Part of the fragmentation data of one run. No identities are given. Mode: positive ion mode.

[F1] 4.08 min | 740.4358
{111.075 | 9.90; 137.055 | 9.50; 161.090 | 8.28; 184.074 | 100.00; 256.135 | 6.67; 268.198 | 10.10; 335.233 | 7.68; 360.204 | 6.87; 376.677 | 7.07; 379.206 | 7.88; 381.184 | 7.07; 381.215 | 7.48; 385.203 | 7.28; 388.686 | 6.87; 431.196 | 6.46; 553.188 | 7.48; 622.333 | 8.28; 737.287 | 6.67; 737.404 | 20.20; 737.440 | 20.81; 738.469 | 8.48; 740.431 | 55.76}

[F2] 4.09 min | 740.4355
{137.024 | 6.99; 137.054 | 9.17; 166.059 | 10.05; 167.070 | 7.42; 180.084 | 8.73; 184.073 | 100.00; 185.078 | 19.87; 190.069 | 8.51; 192.092 | 8.08; 201.089 | 9.61; 203.077 | 7.86; 250.160 | 10.48; 297.174 | 7.42; 301.094 | 11.57; 367.122 | 8.73; 386.255 | 8.73; 455.221 | 8.95; 595.180 | 7.42; 671.370 | 7.86; 722.427 | 10.92; 737.479 | 9.17; 740.432 | 36.25}

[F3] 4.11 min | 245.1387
{76.037 | 7.51; 97.098 | 13.21; 99.042 | 10.21; 107.083 | 6.60; 113.097 | 6.30; 125.094 | 17.11; 136.085 | 6.60; 138.008 | 6.60; 152.963 | 6.01; 171.052 | 6.30; 171.103 | 7.21; 186.091 | 6.30; 189.112 | 25.22; 190.117 | 13.21; 209.145 | 13.82; 213.037 | 7.21; 217.014 | 5.71; 225.013 | 12.92; 227.126 | 10.81; 231.040 | 8.41; 234.117 | 12.01; 245.140 | 100.00}

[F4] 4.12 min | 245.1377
{83.048 | 12.41; 107.084 | 16.21; 109.100 | 9.66; 125.097 | 16.89; 126.098 | 8.97; 162.062 | 7.24; 171.103 | 14.14; 173.014 | 7.93; 183.076 | 7.93; 189.114 | 15.86; 191.018 | 7.93; 191.086 | 11.04; 199.079 | 9.31; 201.136 | 7.24; 203.082 | 7.93; 205.031 | 7.24; 220.980 | 8.28; 221.099 | 11.04; 227.133 | 9.31; 228.233 | 10.69; 234.087 | 8.28; 245.140 | 100.00}

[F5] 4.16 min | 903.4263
{227.058 | 6.53; 245.070 | 10.88; 263.079 | 10.47; 301.093 | 9.87; 455.226 | 7.14; 471.190 | 100.00; 472.192 | 22.73; 473.193 | 4.32; 903.428 | 16.70}

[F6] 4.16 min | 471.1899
{83.084 | 6.28; 121.099 | 15.00; 157.085 | 9.34; 158.156 | 7.97; 227.057 | 18.07; 227.129 | 9.95; 243.135 | 6.59; 245.068 | 35.52; 246.072 | 8.58; 246.105 | 6.28; 259.089 | 7.35; 263.081 | 17.31; 273.171 | 7.35; 283.087 | 7.81; 301.098 | 27.27; 330.186 | 7.50; 453.248 | 7.04; 455.230 | 20.83; 468.243 | 10.26; 469.234 | 8.73; 469.272 | 15.77; 471.188 | 100.00}

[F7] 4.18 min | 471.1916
{99.046 | 6.65; 138.060 | 4.52; 153.021 | 7.71; 227.060 | 23.67; 227.130 | 5.98; 231.123 | 4.52; 233.064 | 4.79; 241.076 | 4.79; 245.067 | 15.95; 246.078 | 5.18; 263.082 | 22.07; 264.088 | 6.38; 301.097 | 12.50; 319.104 | 7.71; 358.265 | 4.92; 435.271 | 5.72; 455.233 | 7.98; 468.231 | 7.71; 468.270 | 9.31; 469.268 | 10.11; 469.308 | 8.25; 471.191 | 100.00}

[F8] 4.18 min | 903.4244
{245.068 | 13.26; 263.080 | 8.03; 301.095 | 8.18; 455.226 | 5.70; 471.190 | 100.00; 472.193 | 21.69; 473.191 | 4.75; 903.423 | 8.37}

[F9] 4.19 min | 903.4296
{227.061 | 4.79; 245.068 | 6.71; 301.093 | 10.14; 455.226 | 8.14; 471.189 | 100.00; 472.192 | 14.86; 473.196 | 4.37; 903.422 | 8.14}

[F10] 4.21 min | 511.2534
{133.102 | 4.65; 135.081 | 5.51; 135.113 | 4.11; 159.079 | 5.30; 165.092 | 4.65; 183.104 | 3.89; 193.114 | 4.76; 205.044 | 4.11; 226.155 | 4.43; 267.114 | 5.51; 284.992 | 4.86; 308.168 | 4.32; 326.034 | 4.00; 341.204 | 4.32; 403.239 | 4.22; 425.192 | 4.32; 490.322 | 4.11; 493.247 | 5.08; 508.283 | 11.13; 509.231 | 8.54; 509.275 | 21.08; 511.253 | 100.00}

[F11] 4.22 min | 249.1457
{81.069 | 9.36; 95.085 | 9.68; 97.108 | 8.39; 101.020 | 8.39; 121.100 | 7.42; 128.063 | 7.74; 139.078 | 9.36; 146.062 | 10.00; 152.061 | 7.42; 167.087 | 6.77; 173.131 | 6.45; 175.036 | 7.42; 182.094 | 10.00; 203.083 | 9.68; 204.092 | 9.36; 207.082 | 8.06; 209.184 | 7.74; 215.016 | 6.45; 232.137 | 8.71; 233.108 | 10.32; 233.149 | 6.77; 249.145 | 100.00}

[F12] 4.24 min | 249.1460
{85.033 | 8.50; 139.001 | 6.21; 173.156 | 6.54; 175.143 | 6.86; 179.069 | 5.55; 205.054 | 11.11; 215.175 | 8.50; 219.075 | 8.50; 225.034 | 10.13; 231.097 | 6.21; 231.147 | 16.66; 234.142 | 6.21; 247.127 | 6.54; 249.144 | 100.00}

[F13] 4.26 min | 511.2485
{93.064 | 2.96; 99.043 | 3.70; 129.050 | 3.23; 136.909 | 2.87; 147.116 | 4.62; 189.084 | 3.42; 193.081 | 3.23; 221.132 | 2.96; 244.175 | 3.42; 245.145 | 5.55; 261.143 | 2.87; 265.141 | 3.88; 276.169 | 3.33; 323.118 | 3.05; 391.184 | 3.33; 460.323 | 3.42; 490.235 | 3.14; 493.306 | 3.70; 508.233 | 3.23; 508.331 | 6.65; 509.276 | 16.82; 511.254 | 100.00}

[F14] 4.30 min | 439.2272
{124.976 | 8.75; 141.073 | 8.25; 193.066 | 9.00; 221.073 | 8.25; 222.081 | 10.00; 232.142 | 8.25; 243.180 | 8.75; 256.190 | 8.50; 264.159 | 14.00; 291.081 | 12.00; 305.151 | 9.00; 312.125 | 10.50; 317.207 | 11.00; 323.125 | 9.00; 328.204 | 13.24; 378.235 | 10.75; 419.206 | 14.75; 431.701 | 8.50; 436.277 | 27.25; 437.218 | 17.00; 437.284 | 17.00; 439.232 | 100.00}

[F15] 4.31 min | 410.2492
{95.043 | 8.72; 99.045 | 11.92; 101.059 | 8.43; 107.087 | 10.75; 153.091 | 8.72; 154.122 | 10.75; 191.076 | 8.72; 217.156 | 14.25; 227.150 | 9.30; 239.159 | 11.92; 240.159 | 100.00; 241.162 | 33.13; 245.052 | 11.33; 257.160 | 9.01; 305.176 | 11.92; 313.223 | 9.30; 323.058 | 8.72; 375.213 | 11.92; 393.231 | 17.44; 394.189 | 8.72; 408.227 | 12.79; 408.273 | 10.17}

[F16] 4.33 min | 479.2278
{93.068 | 6.49; 95.079 | 12.37; 99.044 | 7.10; 133.085 | 10.55; 165.095 | 6.29; 175.150 | 6.70; 207.128 | 6.29; 221.146 | 10.14; 276.142 | 14.81; 277.161 | 7.10; 365.195 | 9.53; 369.228 | 7.10; 384.185 | 6.49; 458.268 | 6.90; 459.295 | 7.30; 461.031 | 6.90; 476.282 | 6.70; 476.769 | 8.11; 477.234 | 14.81; 477.276 | 44.82; 477.338 | 8.32; 479.229 | 100.00}

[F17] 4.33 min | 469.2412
{87.048 | 5.61; 112.084 | 4.56; 133.102 | 4.82; 165.127 | 4.56; 171.025 | 4.56; 207.141 | 5.08; 209.106 | 4.82; 225.114 | 8.22; 227.128 | 4.69; 243.117 | 4.69; 249.110 | 5.47; 267.194 | 5.08; 304.159 | 4.69; 333.175 | 4.82; 369.206 | 5.22; 398.203 | 4.69; 415.282 | 7.56; 417.260 | 6.13; 435.281 | 5.22; 466.247 | 10.95; 467.233 | 63.38; 469.241 | 100.00}

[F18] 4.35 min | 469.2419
{99.045 | 4.50; 115.076 | 3.89; 125.056 | 4.71; 145.119 | 4.61; 151.111 | 3.68; 179.112 | 4.30; 211.093 | 3.89; 215.112 | 4.71; 225.110 | 5.01; 228.144 | 3.68; 245.140 | 3.99; 251.125 | 3.79; 251.164 | 4.30; 281.136 | 4.61; 307.190 | 3.89; 313.182 | 3.68; 435.282 | 5.63; 449.241 | 4.10; 449.288 | 3.99; 466.245 | 5.53; 467.225 | 44.82; 469.242 | 100.00}

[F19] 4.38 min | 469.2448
{125.095 | 7.17; 133.103 | 4.00; 149.127 | 3.90; 150.080 | 4.32; 151.085 | 5.06; 159.079 | 3.79; 225.110 | 4.11; 227.127 | 6.11; 267.117 | 5.27; 353.244 | 4.53; 369.193 | 4.32; 437.223 | 4.00; 451.217 | 4.43; 451.276 | 7.17; 453.296 | 4.53; 455.301 | 6.32; 466.244 | 10.11; 466.279 | 4.21; 467.100 | 4.64; 467.179 | 5.48; 467.264 | 22.13; 469.242 | 100.00}

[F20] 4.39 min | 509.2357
{85.067 | 11.52; 95.087 | 13.48; 107.085 | 11.27; 121.105 | 8.83; 161.135 | 8.09; 164.076 | 13.48; 177.091 | 8.09; 183.095 | 15.44; 191.111 | 8.09; 197.133 | 7.84; 241.072 | 7.84; 241.150 | 8.83; 285.129 | 8.58; 355.194 | 8.09; 394.195 | 9.07; 395.204 | 7.84; 491.310 | 9.31; 506.246 | 9.56; 506.318 | 21.81; 507.254 | 18.87; 507.310 | 41.92; 509.234 | 100.00}

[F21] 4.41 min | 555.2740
{110.082 | 8.56; 133.102 | 6.52; 134.077 | 6.33; 173.117 | 8.56; 184.071 | 18.63; 189.131 | 8.75; 197.108 | 7.07; 199.109 | 8.19; 227.125 | 11.92; 261.071 | 7.07; 275.166 | 6.52; 290.212 | 13.40; 428.211 | 6.33; 499.267 | 7.07; 507.300 | 6.70; 535.332 | 9.12; 536.246 | 6.89; 537.348 | 14.53; 552.341 | 39.28; 553.240 | 6.33; 553.355 | 31.27; 555.279 | 100.00}

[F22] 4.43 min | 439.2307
{87.033 | 5.07; 113.101 | 4.90; 120.050 | 5.39; 127.090 | 7.84; 139.012 | 4.90; 139.111 | 15.36; 141.096 | 4.90; 151.046 | 5.39; 195.106 | 6.21; 198.145 | 7.19; 211.093 | 8.33; 219.125 | 9.31; 233.106 | 4.90; 245.170 | 5.39; 271.168 | 5.55; 276.192 | 5.23; 294.114 | 8.50; 298.122 | 5.07; 312.119 | 6.37; 323.084 | 6.21; 437.250 | 22.72; 439.229 | 100.00}

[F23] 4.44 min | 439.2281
{99.044 | 12.48; 133.083 | 4.75; 213.130 | 8.28; 214.170 | 4.75; 249.155 | 6.79; 249.190 | 5.16; 251.118 | 5.70; 267.116 | 7.32; 291.118 | 6.38; 312.117 | 10.04; 356.145 | 6.38; 381.856 | 5.70; 397.112 | 5.29; 400.255 | 6.51; 423.122 | 8.28; 423.240 | 5.56; 436.223 | 5.29; 436.274 | 17.10; 437.210 | 5.02; 437.252 | 11.54; 437.284 | 9.77; 439.232 | 100.00}

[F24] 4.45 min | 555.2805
{95.049 | 12.24; 143.106 | 12.47; 183.096 | 10.82; 184.073 | 16.47; 207.103 | 9.88; 207.137 | 8.94; 209.115 | 11.06; 211.124 | 9.65; 214.110 | 9.65; 225.080 | 10.12; 283.166 | 9.65; 367.177 | 11.29; 385.236 | 11.29; 395.170 | 11.06; 413.162 | 9.41; 424.984 | 9.41; 536.325 | 10.82; 552.350 | 56.49; 553.285 | 24.48; 553.330 | 36.23; 553.370 | 15.06; 555.279 | 100.00}

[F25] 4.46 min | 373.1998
{89.060 | 8.03; 107.085 | 7.30; 125.096 | 8.76; 139.107 | 8.51; 165.055 | 9.74; 171.098 | 7.79; 189.104 | 13.13; 200.141 | 7.54; 207.073 | 8.27; 223.134 | 7.79; 240.129 | 8.27; 256.130 | 8.27; 269.159 | 6.81; 270.115 | 8.03; 278.247 | 8.03; 290.213 | 8.76; 332.943 | 7.30; 353.229 | 10.71; 354.267 | 7.79; 371.172 | 11.19; 371.243 | 8.76; 373.201 | 100.00}

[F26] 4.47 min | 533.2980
{123.086 | 11.15; 161.098 | 17.47; 185.055 | 13.85; 191.107 | 14.45; 227.131 | 22.89; 263.159 | 14.16; 275.165 | 13.26; 362.088 | 11.75; 369.216 | 15.97; 370.229 | 11.75; 373.188 | 39.77; 377.183 | 12.05; 387.248 | 14.16; 419.244 | 21.98; 475.301 | 16.56; 497.326 | 11.44; 499.215 | 11.75; 515.296 | 46.39; 517.318 | 22.89; 531.257 | 19.58; 531.307 | 43.38; 533.301 | 100.00}

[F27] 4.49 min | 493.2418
{191.126 | 3.09; 195.066 | 4.47; 197.119 | 3.98; 203.147 | 4.23; 223.131 | 3.66; 227.166 | 4.23; 233.144 | 5.12; 249.114 | 14.79; 263.079 | 5.53; 267.117 | 4.55; 301.180 | 3.17; 305.136 | 7.64; 331.144 | 3.01; 413.259 | 2.93; 426.246 | 3.66; 455.222 | 3.25; 473.293 | 3.09; 475.308 | 3.90; 490.279 | 3.17; 490.318 | 3.90; 491.265 | 24.30; 493.238 | 100.00}

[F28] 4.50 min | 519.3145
{107.086 | 19.27; 125.095 | 32.79; 135.117 | 14.76; 137.062 | 15.16; 153.096 | 15.16; 191.098 | 16.80; 196.071 | 16.40; 227.125 | 21.31; 231.116 | 16.80; 267.158 | 19.27; 302.175 | 14.76; 331.228 | 16.40; 357.202 | 27.47; 358.152 | 18.85; 359.207 | 16.40; 359.247 | 18.44; 373.221 | 24.59; 499.345 | 19.27; 501.307 | 40.57; 502.309 | 15.99; 517.222 | 23.36; 517.308 | 100.00}

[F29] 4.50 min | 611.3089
{133.085 | 5.32; 151.072 | 6.54; 171.103 | 7.29; 197.084 | 5.32; 210.126 | 7.45; 233.058 | 5.47; 253.076 | 5.47; 265.138 | 5.47; 287.140 | 6.38; 305.102 | 6.23; 315.182 | 5.77; 335.222 | 6.84; 380.247 | 5.47; 423.232 | 8.06; 456.203 | 6.69; 575.360 | 6.84; 577.376 | 6.08; 608.295 | 5.47; 608.345 | 13.53; 609.323 | 31.30; 609.796 | 7.45; 611.308 | 100.00}

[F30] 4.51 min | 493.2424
{95.086 | 4.50; 121.100 | 4.32; 125.061 | 5.11; 143.104 | 3.35; 183.106 | 4.14; 217.142 | 3.62; 249.114 | 9.79; 251.122 | 4.41; 267.118 | 5.38; 291.168 | 4.14; 300.205 | 4.50; 303.188 | 6.17; 305.137 | 6.79; 426.670 | 3.44; 427.285 | 3.79; 454.342 | 4.85; 473.302 | 4.50; 476.325 | 3.62; 490.243 | 5.20; 490.292 | 5.55; 491.264 | 17.64; 493.242 | 100.00}

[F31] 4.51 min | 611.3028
{121.066 | 8.15; 225.078 | 3.92; 227.134 | 5.68; 266.143 | 3.71; 323.829 | 4.03; 336.247 | 3.61; 351.136 | 3.61; 367.202 | 4.03; 367.680 | 4.85; 423.199 | 5.98; 437.202 | 4.33; 438.218 | 5.36; 579.352 | 3.92; 579.394 | 4.03; 591.375 | 5.16; 593.311 | 3.92; 607.307 | 3.61; 608.307 | 4.33; 608.348 | 8.56; 608.431 | 4.44; 609.321 | 22.40; 611.305 | 100.00}

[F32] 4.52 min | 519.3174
{89.057 | 17.41; 118.033 | 19.39; 151.078 | 17.91; 175.096 | 32.82; 210.124 | 17.41; 217.113 | 20.89; 231.136 | 31.33; 245.125 | 25.36; 275.165 | 20.89; 315.198 | 19.39; 327.219 | 20.89; 333.188 | 27.86; 346.132 | 20.39; 359.206 | 66.13; 377.196 | 22.38; 387.229 | 33.81; 391.201 | 19.39; 464.315 | 17.41; 483.299 | 29.84; 501.321 | 24.37; 517.275 | 85.05; 517.309 | 100.00}

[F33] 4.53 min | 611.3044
{88.046 | 4.95; 109.103 | 6.35; 133.069 | 6.66; 156.089 | 4.95; 219.133 | 5.26; 223.132 | 5.11; 227.062 | 5.11; 316.196 | 5.11; 342.115 | 5.42; 349.215 | 5.11; 366.164 | 5.11; 391.212 | 5.88; 437.202 | 5.57; 439.244 | 5.11; 441.194 | 5.26; 445.298 | 5.73; 519.309 | 5.26; 573.263 | 5.88; 591.336 | 7.28; 608.333 | 14.25; 609.336 | 35.45; 611.304 | 100.00}

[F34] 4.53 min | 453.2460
{127.075 | 8.70; 127.108 | 9.46; 141.025 | 7.67; 147.051 | 8.18; 149.125 | 8.18; 197.138 | 8.44; 209.094 | 8.18; 209.117 | 10.74; 216.071 | 8.44; 261.117 | 8.95; 265.142 | 10.74; 268.145 | 11.00; 310.000 | 7.67; 351.222 | 7.93; 415.278 | 8.44; 433.243 | 21.48; 435.230 | 10.49; 435.300 | 8.70; 451.225 | 29.93; 451.262 | 41.94; 451.313 | 9.21; 453.249 | 100.00}

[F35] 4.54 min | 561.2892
{125.097 | 30.20; 177.075 | 29.53; 189.109 | 30.88; 209.141 | 30.20; 213.110 | 97.96; 227.124 | 53.02; 245.136 | 48.98; 293.177 | 29.53; 352.193 | 37.59; 373.189 | 37.59; 383.204 | 43.63; 384.202 | 34.24; 387.204 | 71.14; 401.209 | 71.14; 402.219 | 61.77; 463.273 | 30.20; 507.260 | 34.24; 525.269 | 47.65; 543.275 | 66.43; 544.282 | 29.53; 558.336 | 31.55; 559.320 | 100.00}

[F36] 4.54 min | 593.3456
{97.102 | 8.42; 119.086 | 7.89; 157.087 | 11.29; 163.110 | 6.63; 195.096 | 8.25; 214.132 | 6.99; 227.132 | 15.42; 228.123 | 7.53; 291.159 | 7.17; 317.175 | 6.81; 349.193 | 7.17; 374.208 | 6.63; 409.182 | 6.99; 413.228 | 8.25; 449.253 | 9.50; 554.302 | 7.89; 573.320 | 7.35; 573.366 | 6.99; 590.331 | 10.03; 591.310 | 28.86; 591.342 | 31.54; 593.348 | 100.00}

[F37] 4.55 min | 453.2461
{97.105 | 2.07; 99.047 | 3.02; 105.068 | 2.01; 155.106 | 2.07; 195.100 | 2.31; 217.134 | 2.78; 227.128 | 4.86; 228.132 | 2.07; 243.147 | 2.07; 266.820 | 2.13; 267.115 | 2.13; 267.163 | 3.20; 285.027 | 4.27; 295.137 | 2.25; 383.141 | 2.07; 429.118 | 2.67; 435.318 | 2.49; 437.273 | 2.55; 451.229 | 8.89; 451.275 | 13.04; 451.353 | 2.31; 453.246 | 100.00}

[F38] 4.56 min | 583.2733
{95.050 | 5.18; 165.089 | 5.55; 187.102 | 5.05; 193.121 | 5.18; 213.120 | 5.68; 225.109 | 7.95; 258.088 | 5.18; 301.111 | 7.32; 329.188 | 5.43; 345.207 | 5.18; 395.165 | 10.35; 396.169 | 4.80; 437.221 | 7.20; 522.310 | 4.93; 549.336 | 7.20; 551.309 | 4.93; 567.337 | 5.43; 579.340 | 7.32; 580.353 | 11.49; 581.263 | 12.12; 581.345 | 13.64; 583.271 | 100.00}

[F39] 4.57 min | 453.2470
{123.043 | 2.61; 125.098 | 4.44; 158.091 | 2.68; 167.068 | 2.61; 183.096 | 2.61; 189.167 | 2.46; 209.114 | 2.96; 225.079 | 2.68; 318.203 | 2.53; 328.120 | 2.53; 367.136 | 2.89; 372.193 | 2.53; 391.236 | 2.53; 415.289 | 2.61; 424.964 | 2.53; 433.245 | 2.75; 435.274 | 3.80; 450.280 | 3.24; 451.173 | 3.38; 451.230 | 3.10; 451.268 | 20.85; 453.244 | 100.00}

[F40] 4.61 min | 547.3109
{111.081 | 17.44; 129.087 | 16.41; 139.078 | 16.66; 157.091 | 15.10; 189.114 | 29.17; 213.115 | 25.51; 227.130 | 45.31; 228.137 | 16.93; 245.141 | 43.75; 341.196 | 25.51; 355.218 | 21.09; 359.211 | 41.14; 373.221 | 32.03; 387.204 | 48.17; 401.206 | 23.18; 402.226 | 18.49; 511.287 | 38.01; 529.301 | 100.00; 530.303 | 21.09; 531.322 | 15.37; 545.269 | 22.13; 545.344 | 43.48}

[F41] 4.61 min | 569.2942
{125.074 | 2.57; 149.094 | 4.20; 184.072 | 3.18; 189.111 | 4.40; 211.094 | 3.05; 227.130 | 4.81; 253.147 | 2.64; 283.139 | 3.18; 306.186 | 2.57; 339.206 | 2.71; 381.198 | 5.55; 399.223 | 3.12; 409.200 | 4.81; 409.214 | 6.64; 409.252 | 2.64; 410.188 | 3.25; 465.309 | 2.71; 566.323 | 3.59; 566.374 | 6.91; 567.272 | 10.30; 567.310 | 10.36; 569.289 | 100.00}

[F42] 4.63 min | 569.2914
{125.096 | 4.40; 157.099 | 2.36; 183.087 | 2.54; 189.117 | 2.29; 215.139 | 2.91; 227.121 | 2.60; 230.244 | 2.91; 245.135 | 2.54; 247.092 | 2.42; 332.671 | 2.98; 381.191 | 5.02; 383.204 | 2.42; 409.200 | 3.22; 423.195 | 2.48; 438.236 | 2.73; 456.255 | 2.60; 566.298 | 2.67; 566.379 | 8.56; 567.212 | 2.67; 567.279 | 12.34; 567.318 | 13.51; 569.293 | 100.00}

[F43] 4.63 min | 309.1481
{105.073 | 15.26; 121.061 | 11.69; 134.069 | 23.71; 137.062 | 18.84; 147.048 | 12.34; 147.082 | 21.11; 157.048 | 10.39; 159.118 | 17.21; 170.212 | 12.01; 181.122 | 11.69; 192.097 | 25.32; 194.116 | 12.01; 200.130 | 10.71; 235.076 | 18.18; 268.143 | 10.39; 273.064 | 10.71; 275.214 | 13.96; 289.177 | 13.96; 291.186 | 16.24; 293.205 | 11.36; 307.185 | 45.14; 309.152 | 100.00}

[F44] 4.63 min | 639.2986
{153.129 | 5.41; 181.106 | 4.20; 193.083 | 4.20; 227.131 | 5.64; 240.124 | 4.31; 249.112 | 4.53; 265.142 | 4.97; 266.103 | 4.64; 284.124 | 4.20; 307.186 | 4.53; 319.222 | 7.62; 320.233 | 5.19; 420.243 | 4.86; 451.200 | 5.19; 462.846 | 4.09; 472.184 | 4.09; 636.385 | 12.27; 636.781 | 5.41; 637.281 | 6.41; 637.332 | 16.14; 637.380 | 100.00; 639.297 | 88.09}

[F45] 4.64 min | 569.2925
{153.089 | 5.85; 157.082 | 5.71; 159.077 | 6.12; 197.078 | 7.35; 209.132 | 6.81; 227.126 | 7.48; 265.143 | 7.76; 283.151 | 5.99; 327.177 | 5.58; 366.205 | 5.44; 381.205 | 5.44; 409.178 | 6.81; 480.768 | 6.94; 513.286 | 5.99; 537.316 | 6.26; 551.277 | 6.67; 566.374 | 29.52; 567.269 | 7.35; 567.312 | 28.17; 567.362 | 16.87; 567.419 | 8.16; 569.298 | 100.00}

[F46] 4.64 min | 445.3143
{123.033 | 6.16; 135.082 | 5.80; 147.112 | 8.70; 163.110 | 6.88; 175.078 | 9.06; 213.113 | 8.15; 227.126 | 9.06; 245.130 | 7.97; 259.118 | 5.62; 259.153 | 5.62; 261.113 | 6.88; 280.150 | 5.80; 323.125 | 6.88; 408.246 | 5.80; 409.269 | 9.24; 425.238 | 7.24; 427.268 | 7.61; 429.291 | 12.68; 443.198 | 6.88; 443.280 | 8.51; 443.336 | 15.76; 445.311 | 100.00}

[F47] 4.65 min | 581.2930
{99.052 | 7.84; 125.061 | 6.45; 137.100 | 9.99; 167.067 | 6.92; 193.082 | 7.07; 209.078 | 8.14; 227.123 | 9.22; 237.150 | 7.07; 281.125 | 6.14; 332.163 | 6.30; 332.664 | 7.84; 390.173 | 6.30; 407.206 | 6.92; 432.366 | 6.14; 561.297 | 6.60; 561.388 | 6.14; 563.339 | 9.06; 565.299 | 6.14; 578.357 | 9.68; 579.242 | 6.30; 579.352 | 66.65; 581.295 | 100.00}

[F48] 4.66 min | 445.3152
{97.110 | 7.01; 99.080 | 6.01; 109.100 | 5.34; 121.078 | 6.18; 134.086 | 6.34; 161.094 | 5.51; 165.096 | 6.51; 171.120 | 5.51; 177.091 | 5.51; 217.058 | 5.51; 245.138 | 7.01; 258.138 | 5.68; 299.191 | 5.51; 365.229 | 6.84; 382.098 | 7.01; 425.256 | 7.51; 426.308 | 9.68; 427.303 | 6.18; 434.224 | 5.68; 443.252 | 9.85; 443.327 | 11.35; 445.312 | 100.00}

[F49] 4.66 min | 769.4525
{133.089 | 4.93; 171.139 | 6.40; 183.109 | 5.58; 184.085 | 5.09; 187.090 | 6.40; 274.273 | 5.42; 275.206 | 5.09; 317.130 | 5.26; 351.169 | 5.09; 399.216 | 8.54; 431.238 | 6.08; 443.200 | 5.75; 455.226 | 7.06; 469.218 | 6.24; 479.277 | 5.58; 602.609 | 7.39; 680.073 | 5.42; 695.406 | 7.39; 749.478 | 5.26; 766.392 | 6.40; 767.408 | 6.40; 769.454 | 100.00}

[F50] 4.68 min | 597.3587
{127.078 | 9.77; 133.079 | 7.45; 227.129 | 8.14; 228.135 | 9.77; 288.140 | 12.79; 309.199 | 8.84; 359.136 | 8.84; 382.241 | 8.84; 401.228 | 8.37; 409.256 | 9.53; 423.200 | 33.49; 424.209 | 7.68; 455.258 | 7.45; 577.344 | 13.26; 578.370 | 8.84; 579.690 | 10.47; 582.372 | 9.30; 594.242 | 11.63; 594.352 | 12.56; 595.275 | 33.49; 595.332 | 45.84; 597.361 | 100.00}

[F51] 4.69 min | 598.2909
{145.090 | 7.12; 171.078 | 8.16; 205.116 | 7.74; 211.120 | 7.32; 229.090 | 9.21; 245.144 | 10.25; 260.093 | 7.95; 295.116 | 8.16; 321.202 | 7.32; 353.221 | 7.95; 369.171 | 8.58; 387.200 | 8.16; 409.179 | 26.78; 412.210 | 8.37; 423.202 | 35.36; 437.206 | 20.72; 595.279 | 34.95; 595.345 | 53.78; 595.429 | 7.53; 596.319 | 21.35; 596.363 | 10.67; 598.296 | 100.00}

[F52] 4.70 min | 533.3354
{83.085 | 25.00; 125.096 | 34.71; 157.083 | 17.16; 171.099 | 32.46; 184.076 | 19.77; 189.112 | 33.22; 209.112 | 17.54; 231.121 | 26.13; 245.139 | 25.00; 345.227 | 23.14; 360.248 | 16.79; 369.226 | 20.52; 373.219 | 100.00; 387.227 | 26.86; 393.216 | 18.29; 472.283 | 18.29; 497.311 | 33.95; 515.331 | 59.71; 516.325 | 36.58; 518.322 | 20.52; 530.264 | 19.41; 531.293 | 56.33}

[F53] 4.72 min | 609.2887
{81.075 | 6.76; 163.112 | 7.92; 177.099 | 6.04; 209.079 | 5.90; 213.112 | 7.62; 245.077 | 6.04; 301.173 | 7.62; 319.192 | 9.64; 347.162 | 6.04; 363.155 | 7.05; 395.271 | 6.04; 399.238 | 7.62; 419.168 | 6.19; 421.185 | 12.95; 423.193 | 7.05; 591.312 | 8.63; 606.309 | 9.93; 606.372 | 9.06; 607.315 | 24.02; 607.338 | 21.29; 607.408 | 12.23; 609.288 | 100.00}

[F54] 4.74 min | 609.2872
{95.084 | 3.41; 209.083 | 3.71; 321.200 | 2.29; 387.131 | 2.34; 395.206 | 2.44; 411.160 | 2.29; 421.180 | 3.26; 423.204 | 4.07; 424.208 | 2.95; 435.192 | 2.95; 446.245 | 2.64; 571.325 | 2.54; 591.365 | 2.29; 593.340 | 2.34; 598.865 | 2.70; 605.362 | 2.54; 606.290 | 2.70; 606.333 | 4.07; 606.375 | 2.85; 607.287 | 8.39; 607.341 | 8.24; 609.288 | 100.00}

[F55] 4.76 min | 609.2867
{125.095 | 3.52; 209.082 | 3.99; 219.122 | 2.82; 227.129 | 8.98; 233.156 | 2.82; 265.151 | 2.47; 307.196 | 2.47; 365.205 | 2.53; 387.234 | 2.82; 388.242 | 2.88; 418.246 | 2.64; 421.187 | 6.75; 423.197 | 5.11; 512.985 | 2.41; 587.351 | 2.70; 588.344 | 3.88; 589.352 | 4.87; 606.348 | 8.11; 607.212 | 2.41; 607.305 | 14.09; 607.349 | 17.32; 609.288 | 100.00}

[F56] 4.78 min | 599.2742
{121.099 | 12.19; 133.085 | 12.60; 227.125 | 12.60; 245.059 | 10.95; 245.138 | 11.98; 325.206 | 11.78; 369.198 | 12.60; 409.179 | 10.33; 411.174 | 16.74; 414.259 | 12.19; 415.234 | 10.95; 423.200 | 12.40; 439.230 | 10.53; 449.226 | 8.68; 465.290 | 9.09; 581.424 | 9.71; 582.423 | 13.43; 596.335 | 21.48; 596.375 | 10.53; 597.285 | 100.00; 597.361 | 95.46; 599.275 | 72.51}

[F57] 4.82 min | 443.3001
{150.089 | 5.04; 151.150 | 6.46; 161.097 | 5.67; 173.097 | 5.98; 173.140 | 4.57; 196.106 | 5.04; 205.088 | 7.40; 263.084 | 9.29; 273.153 | 4.88; 290.150 | 5.20; 313.710 | 5.36; 325.251 | 5.67; 343.212 | 4.72; 383.301 | 5.20; 387.214 | 4.88; 399.178 | 7.56; 409.248 | 7.87; 425.318 | 5.20; 427.329 | 5.83; 441.162 | 8.19; 441.228 | 5.51; 443.300 | 100.00}

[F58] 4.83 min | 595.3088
{151.074 | 2.13; 167.068 | 2.13; 179.105 | 1.78; 209.081 | 2.45; 333.204 | 1.74; 351.219 | 2.21; 388.239 | 1.82; 399.197 | 1.74; 407.205 | 4.54; 409.208 | 3.75; 435.197 | 2.96; 463.858 | 1.98; 556.328 | 1.70; 557.325 | 2.33; 557.364 | 2.17; 581.334 | 1.90; 581.375 | 2.45; 592.301 | 2.37; 592.375 | 3.52; 593.307 | 11.77; 593.324 | 11.74; 595.312 | 100.00}

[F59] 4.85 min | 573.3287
{119.092 | 31.64; 123.079 | 43.36; 125.056 | 30.62; 125.095 | 51.51; 149.098 | 25.00; 171.100 | 31.13; 227.130 | 33.15; 245.139 | 46.44; 265.097 | 27.54; 277.213 | 27.54; 363.216 | 28.05; 385.222 | 33.15; 387.235 | 29.08; 413.219 | 70.90; 537.374 | 31.13; 555.310 | 84.72; 570.334 | 100.00; 570.412 | 29.59; 571.295 | 41.33; 571.331 | 45.92; 571.374 | 31.64; 571.427 | 28.05}

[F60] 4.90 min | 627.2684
{171.102 | 9.80; 193.159 | 6.96; 212.232 | 15.84; 213.043 | 8.50; 213.107 | 7.34; 227.059 | 14.31; 227.132 | 16.75; 231.053 | 6.83; 245.070 | 16.88; 347.181 | 5.93; 427.262 | 7.21; 437.216 | 9.53; 439.161 | 10.57; 457.173 | 12.76; 471.185 | 6.45; 593.364 | 5.93; 623.309 | 12.76; 624.030 | 55.18; 624.307 | 100.00; 625.043 | 18.43; 625.306 | 26.03; 627.267 | 61.87}
